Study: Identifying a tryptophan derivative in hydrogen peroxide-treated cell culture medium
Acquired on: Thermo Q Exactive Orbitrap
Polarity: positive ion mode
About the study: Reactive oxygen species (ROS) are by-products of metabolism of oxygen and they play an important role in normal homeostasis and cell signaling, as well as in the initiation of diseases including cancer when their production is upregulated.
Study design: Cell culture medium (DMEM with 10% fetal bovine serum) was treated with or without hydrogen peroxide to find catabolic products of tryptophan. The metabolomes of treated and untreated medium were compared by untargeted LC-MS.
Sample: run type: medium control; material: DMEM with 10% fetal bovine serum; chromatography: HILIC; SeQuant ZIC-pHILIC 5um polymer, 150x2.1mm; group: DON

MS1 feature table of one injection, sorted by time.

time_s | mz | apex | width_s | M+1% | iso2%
816 | 371.070 | 9.3e4 | 14 | - | -
816 | 374.080 | 6.8e4 | 15 | - | -
816 | 139.050 | 5.5e4 | 10 | - | -
818 | 442.146 | 4.2e5 | 12 | 16 | -
818 | 295.093 | 7.0e4 | 14 | 16 | -
823 | 218.984 | 1.4e5 | 57 | - | -
823 | 217.950 | 4.8e4 | 48 | - | -
825 | 203.006 | 2.1e5 | 55 | - | -
825 | 139.050 | 6.4e4 | 19 | - | -
826 | 263.087 | 1.8e5 | 12 | 8 | -
826 | 264.084 | 4.5e4 | 11 | - | -
826 | 164.930 | 4.0e4 | 25 | - | -
830 | 142.948 | 2.7e5 | 25 | - | -
830 | 220.925 | 6.7e4 | 48 | - | -
830 | 291.094 | 6.1e4 | 17 | - | -
830 | 201.972 | 4.0e4 | 46 | - | -
831 | 201.983 | 6.3e4 | 25 | - | -
833 | 290.097 | 7.2e4 | 17 | - | -
834 | 340.080 | 8.2e4 | 11 | - | -
834 | 341.077 | 7.0e4 | 12 | - | -
837 | 194.128 | 2.0e5 | 37 | - | -
837 | 124.041 | 8.3e4 | 33 | - | -
840 | 238.037 | 4.7e4 | 13 | - | -
841 | 184.117 | 3.9e4 | 14 | - | -
844 | 212.149 | 1.0e5 | 14 | - | -
845 | 313.096 | 7.6e4 | 14 | - | -
846 | 623.192 | 4.7e5 | 11 | 10 | 7
846 | 309.590 | 3.1e5 | 13 | - | -
846 | 621.185 | 2.6e5 | 10 | 27 | -
846 | 310.092 | 2.6e5 | 13 | - | -
846 | 618.175 | 1.3e5 | 13 | - | -
846 | 619.179 | 1.2e5 | 10 | 65 | -
846 | 312.601 | 1.0e5 | 13 | - | -
846 | 309.077 | 8.9e4 | 11 | 27 | -
846 | 139.050 | 6.0e4 | 14 | - | -
846 | 194.084 | 5.9e4 | 121 | - | -
846 | 636.137 | 5.7e4 | 13 | - | -
846 | 309.089 | 5.3e4 | 13 | - | -
846 | 712.122 | 5.2e4 | 13 | 73 | 27
846 | 184.028 | 4.9e4 | 14 | - | -
848 | 310.594 | 1.9e5 | 13 | - | -
848 | 277.102 | 1.8e5 | 11 | 12 | -
848 | 212.039 | 1.4e5 | 8 | 8 | -
849 | 278.099 | 4.1e4 | 11 | - | -
852 | 212.151 | 1.1e5 | 25 | - | -
852 | 557.133 | 8.7e4 | 17 | 51 | -
852 | 184.119 | 4.2e4 | 31 | - | -
854 | 278.572 | 2.6e5 | 14 | 7 | -
854 | 279.568 | 1.1e5 | 14 | 23 | -
854 | 556.137 | 7.6e4 | 17 | - | -
855 | 279.070 | 3.2e5 | 14 | 4 | -
858 | 263.087 | 1.3e5 | 17 | 9 | 7
859 | 249.071 | 1.0e5 | 12 | - | -
860 | 212.037 | 8.2e4 | 12 | - | -
862 | 318.892 | 4.0e4 | 18 | - | -
866 | 176.961 | 3.8e5 | 22 | - | -
866 | 142.938 | 2.7e5 | 16 | - | -
866 | 262.887 | 7.5e4 | 14 | - | -
866 | 139.050 | 6.1e4 | 29 | - | -
866 | 193.988 | 3.9e4 | 50 | - | -
867 | 235.912 | 8.1e4 | 217 | - | -
869 | 233.914 | 1.0e5 | 297 | - | -
869 | 212.152 | 6.6e4 | 14 | - | -
869 | 124.041 | 5.9e4 | 11 | - | -
870 | 367.970 | 5.2e4 | 20 | - | -
874 | 230.994 | 1.5e5 | 11 | - | -
876 | 363.014 | 2.7e5 | 11 | - | -
876 | 137.983 | 2.1e5 | 22 | - | -
876 | 593.002 | 1.3e5 | 11 | 13 | 21
876 | 478.008 | 1.2e5 | 14 | - | -
876 | 202.997 | 1.2e5 | 23 | - | -
876 | 707.996 | 1.1e5 | 11 | 20 | 24
876 | 218.974 | 1.1e5 | 23 | - | -
876 | 135.023 | 9.7e4 | 10 | - | -
876 | 250.017 | 8.7e4 | 11 | - | -
876 | 292.941 | 7.8e4 | 20 | - | -
876 | 276.964 | 7.3e4 | 19 | 12 | 13
876 | 937.984 | 5.0e4 | 10 | 29 | 38
876 | 465.925 | 4.8e4 | 18 | - | -
876 | 822.990 | 4.0e4 | 11 | 43 | 41
877 | 244.023 | 2.0e5 | 22 | - | -
877 | 260.000 | 1.7e5 | 19 | 6 | 5
877 | 252.976 | 1.3e5 | 22 | - | -
877 | 104.088 | 6.1e4 | 12 | - | -
877 | 73.077 | 5.0e4 | 24 | - | -
877 | 366.908 | 4.3e4 | 19 | - | -
881 | 310.008 | 1.8e5 | 13 | 6 | -
881 | 212.150 | 7.7e4 | 19 | - | -
881 | 292.981 | 5.0e4 | 13 | - | -
885 | 188.115 | 2.7e5 | 12 | 14 | -
886 | 257.931 | 6.1e4 | 12 | - | -
888 | 142.938 | 3.0e5 | 16 | - | -
888 | 212.138 | 1.1e5 | 53 | - | -
888 | 239.138 | 1.0e5 | 679 | - | -
888 | 262.887 | 8.8e4 | 12 | - | -
889 | 205.154 | 6.4e4 | 23 | - | -
889 | 183.965 | 4.7e4 | 22 | - | -
890 | 164.920 | 5.3e4 | 228 | - | -
892 | 224.978 | 4.9e4 | 229 | - | -
892 | 206.151 | 4.9e4 | 23 | 32 | -
893 | 120.066 | 2.6e5 | 59 | - | -
893 | 198.943 | 1.0e5 | 61 | - | -
893 | 212.040 | 5.6e4 | 19 | - | -
894 | 260.196 | 1.8e5 | 16 | 11 | -
894 | 212.150 | 6.7e4 | 26 | - | -
896 | 90.092 | 4.7e5 | 52 | - | -
897 | 149.057 | 4.8e4 | 50 | - | -
900 | 319.222 | 4.3e4 | 28 | 20 | -
901 | 89.071 | 8.0e4 | 25 | - | -
904 | 110.072 | 1.8e5 | 101 | - | -
904 | 106.050 | 4.7e4 | 46 | - | -
905 | 148.060 | 1.2e5 | 46 | - | -
907 | 203.006 | 1.6e5 | 143 | - | -
908 | 118.079 | 1.0e5 | 55 | - | -
908 | 157.080 | 5.5e4 | 57 | - | -
910 | 265.111 | 1.1e5 | 39 | 12 | -
915 | 218.984 | 1.1e5 | 216 | - | -
918 | 92.071 | 1.5e5 | 28 | - | -
925 | 365.678 | 8.4e4 | 21 | 37 | -
926 | 306.074 | 1.4e5 | 12 | 10 | 9
926 | 307.071 | 1.3e5 | 12 | 9 | -
928 | 142.948 | 1.8e5 | 203 | - | -
928 | 212.038 | 5.5e4 | 25 | - | -
930 | 72.081 | 8.9e4 | 57 | - | -
930 | 220.925 | 6.6e4 | 210 | - | -
930 | 83.086 | 5.7e4 | 45 | - | -
940 | 250.037 | 4.1e4 | 31 | - | -
942 | 175.144 | 6.1e4 | 17 | - | -
944 | 212.151 | 5.1e4 | 17 | - | -
949 | 308.090 | 4.4e5 | 13 | 9 | 7
949 | 309.087 | 3.7e5 | 13 | 8 | 3
949 | 273.155 | 1.4e5 | 25 | 12 | -
949 | 309.165 | 1.1e5 | 57 | 14 | -
949 | 598.067 | 6.9e4 | 14 | 24 | -
953 | 212.039 | 4.8e4 | 10 | - | -
954 | 124.041 | 1.2e5 | 31 | - | -
972 | 214.646 | 4.7e4 | 22 | 21 | -
972 | 212.151 | 4.5e4 | 22 | - | -
978 | 74.061 | 1.1e5 | 56 | - | -
980 | 250.050 | 6.5e4 | 113 | - | -
980 | 217.950 | 6.0e4 | 222 | - | -
985 | 364.243 | 4.0e4 | 24 | 19 | -
986 | 76.076 | 1.2e5 | 32 | - | -
986 | 201.972 | 4.9e4 | 220 | - | -
990 | 357.249 | 1.2e5 | 24 | - | -
990 | 265.130 | 8.9e4 | 146 | - | -
990 | 164.930 | 5.8e4 | 207 | - | -
993 | 179.128 | 1.5e5 | 22 | - | -
994 | 298.186 | 7.7e4 | 29 | 17 | -
1003 | 189.159 | 4.9e5 | 17 | 6 | -
1024 | 212.150 | 4.0e4 | 12 | - | -
1025 | 117.068 | 1.2e5 | 8 | - | -
1025 | 133.124 | 6.2e4 | 24 | - | -
1025 | 116.093 | 5.1e4 | 24 | - | -
1032 | 124.041 | 1.4e5 | 17 | - | -
1032 | 133.069 | 8.9e4 | 10 | - | -
1032 | 155.079 | 7.8e4 | 26 | - | -
1032 | 177.087 | 7.8e4 | 26 | - | -
1032 | 88.087 | 6.7e4 | 32 | - | -
1032 | 116.090 | 4.9e4 | 32 | - | -
1032 | 212.038 | 4.7e4 | 47 | - | -
1033 | 116.048 | 7.2e4 | 14 | - | -
1035 | 97.077 | 4.2e4 | 54 | - | -
1036 | 100.076 | 1.7e5 | 28 | - | -
1036 | 117.102 | 1.3e5 | 19 | - | -
1037 | 134.094 | 3.5e5 | 31 | 4 | -
1037 | 70.066 | 2.6e5 | 33 | - | -
1037 | 117.068 | 2.0e5 | 12 | - | -
1039 | 133.125 | 8.8e4 | 19 | - | -
1040 | 104.107 | 4.0e5 | 6 | - | -
1040 | 258.109 | 2.9e5 | 6 | - | -
1040 | 148.073 | 2.2e5 | 6 | - | -
1040 | 131.047 | 1.6e5 | 6 | - | -
1040 | 218.153 | 4.4e4 | 329 | - | -
1040 | 130.098 | 4.0e4 | 50 | - | -
1042 | 117.068 | 2.0e5 | 13 | - | -
1043 | 116.048 | 6.1e4 | 13 | - | -
1043 | 212.039 | 4.2e4 | 15 | - | -
1047 | 212.151 | 4.5e4 | 7 | - | -
1062 | 227.222 | 2.1e5 | 61 | - | -
1062 | 212.151 | 4.3e4 | 15 | - | -
1068 | 216.631 | 1.0e5 | 22 | - | -
1071 | 212.038 | 4.4e4 | 11 | - | -
1072 | 144.102 | 5.0e5 | 22 | 4 | -
1072 | 116.002 | 5.4e4 | 182 | - | -
1076 | 247.165 | 2.7e5 | 46 | 10 | -
1076 | 124.041 | 1.5e5 | 33 | - | -
1078 | 125.038 | 1.7e5 | 324 | - | -
1078 | 120.972 | 7.0e4 | 156 | - | -
1079 | 128.953 | 2.6e5 | 157 | - | -
1081 | 123.594 | 2.3e5 | 22 | - | -
1087 | 96.958 | 6.0e4 | 143 | - | -
1089 | 255.097 | 3.0e5 | 30 | 8 | -
1089 | 123.055 | 1.7e5 | 43 | - | -
1089 | 162.929 | 5.3e4 | 150 | - | -
1089 | 186.944 | 4.9e4 | 139 | - | -
1089 | 197.008 | 4.5e4 | 170 | - | -
1093 | 202.921 | 4.3e4 | 128 | - | -
1094 | 250.050 | 8.7e4 | 96 | - | -
1100 | 122.006 | 1.1e5 | 200 | - | -
